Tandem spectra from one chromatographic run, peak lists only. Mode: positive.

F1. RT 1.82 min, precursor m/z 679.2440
677.2859;5% 676.3268;5% 572.2618;6% 413.1626;6% 383.0863;5% 373.1969;4% 368.1290;5% 367.1364;11% 366.1359;38% 365.1328;100% 343.1398;5% 338.1079;17% 337.1028;67% 252.1043;5% 247.9389;4% 216.0346;5% 195.0929;5% 167.0704;5% 156.0713;5% 149.0558;5% 123.0169;4% 120.0623;5%

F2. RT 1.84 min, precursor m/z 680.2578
678.5208;5% 674.2859;4% 671.2589;4% 602.1439;4% 527.2264;4% 492.0963;4% 367.2436;4% 367.1392;14% 366.1378;31% 365.1317;100% 353.9518;4% 338.1053;13% 337.1030;45% 227.0570;4% 223.1375;3% 216.0901;4% 212.1018;4% 203.9839;3% 194.0114;3% 183.1127;4% 113.0697;4% 110.0677;4%

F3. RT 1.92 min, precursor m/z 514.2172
514.2187;100% 507.2057;8% 506.7267;9% 506.2145;9% 505.7067;22% 505.2168;41% 497.7221;7% 496.2034;8% 455.1712;8% 409.1673;10% 381.1867;9% 337.1001;10% 267.1052;11% 236.0917;11% 235.0903;33% 217.0786;16% 211.1148;9% 184.1161;8% 183.1119;11% 148.0579;24% 130.0484;11% 110.0690;42%

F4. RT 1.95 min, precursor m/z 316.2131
316.2167;62% 275.0746;5% 273.0307;6% 265.1417;5% 254.0619;5% 247.1442;5% 225.0511;5% 217.2313;5% 217.1288;5% 216.2072;32% 216.1181;13% 191.0054;5% 186.1101;8% 177.0891;5% 150.0605;15% 149.0582;100% 124.0731;5% 111.0702;5% 105.0317;29% 103.1208;8% 101.0284;5% 86.0978;5%

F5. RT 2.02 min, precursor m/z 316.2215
316.2207;79% 298.2104;5% 296.0594;5% 284.1604;4% 255.0485;6% 248.0610;5% 217.2080;5% 216.2047;31% 214.1071;5% 200.1047;8% 199.1768;5% 182.0959;5% 178.0883;8% 177.0887;10% 157.0938;4% 151.0675;5% 150.0636;20% 149.0583;100% 127.0943;5% 106.0349;10% 105.0326;19% 103.1216;10%

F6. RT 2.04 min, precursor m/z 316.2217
316.2210;27% 291.1064;5% 281.1255;6% 264.0778;5% 244.0566;6% 216.2030;11% 214.1089;10% 200.1054;11% 198.0868;5% 186.1124;6% 185.0724;5% 178.0910;10% 177.0872;10% 169.0473;6% 159.0761;6% 150.0607;10% 149.0589;100% 143.1182;6% 121.0971;7% 106.0360;13% 105.0331;51% 98.0669;6%

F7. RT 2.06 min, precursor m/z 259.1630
259.1630;11% 241.1527;21% 227.1089;7% 217.0820;9% 213.1600;10% 200.1319;8% 191.1036;9% 190.1247;11% 189.1217;69% 188.0699;19% 183.0993;12% 181.1366;12% 181.0456;13% 173.1484;9% 156.0067;8% 147.0769;8% 145.1346;10% 143.1183;17% 131.0876;8% 127.0934;23% 126.0897;100% 119.1209;8%

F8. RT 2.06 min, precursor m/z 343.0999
326.0881;7% 221.1078;6% 200.0532;6% 199.0554;9% 193.0449;13% 182.0434;9% 181.0473;16% 165.0786;6% 165.0524;8% 164.0772;20% 163.0740;100% 163.0373;8% 162.9536;6% 140.0412;7% 133.0024;6% 125.0228;9% 123.0426;9% 120.0798;6% 109.0263;6% 107.0034;7% 106.0339;10% 105.0328;55%

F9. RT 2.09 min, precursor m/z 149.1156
149.1163;23% 141.0540;24% 139.0354;28% 131.1084;22% 129.0382;28% 118.0945;28% 117.0923;29% 113.9590;15% 112.0425;31% 111.0262;26% 110.0083;24% 105.0321;100% 97.9882;23%

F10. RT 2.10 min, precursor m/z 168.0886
168.0895;100% 166.1388;4% 166.0876;5% 150.1188;10% 149.1157;91% 141.0506;8% 140.0876;4% 132.1097;4% 132.0629;4% 131.1047;17% 126.0312;4% 121.0613;4% 118.0751;4% 117.0901;16% 113.0570;5% 112.0845;4% 112.0488;10% 111.0765;4% 109.0634;4% 106.0717;4% 94.0376;5% 86.0333;4%

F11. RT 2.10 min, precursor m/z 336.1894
336.1898;100% 319.1697;9% 318.1803;13% 304.1197;9% 281.1121;7% 271.0826;7% 266.0879;8% 247.1055;7% 236.1739;25% 220.0971;16% 204.0236;6% 201.1118;6% 189.1225;6% 176.0749;6% 171.1111;13% 168.0766;10% 167.0705;10% 138.0579;10% 137.0611;10% 120.0804;27% 115.0337;6% 103.0555;11%

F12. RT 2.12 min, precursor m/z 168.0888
168.0885;96% 159.0836;5% 152.0460;4% 151.0723;5% 150.1191;18% 149.1153;100% 143.0992;5% 141.0535;12% 139.0658;5% 132.1120;4% 131.1043;11% 125.0962;4% 123.0776;5% 123.0442;5% 121.9716;5% 120.0296;4% 117.0896;10% 114.9868;5% 112.0449;10% 109.0637;8% 107.0822;6% 107.0528;5%

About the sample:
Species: Homo sapiens
Acquired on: maXis
Sample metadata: material: skin swab
Study: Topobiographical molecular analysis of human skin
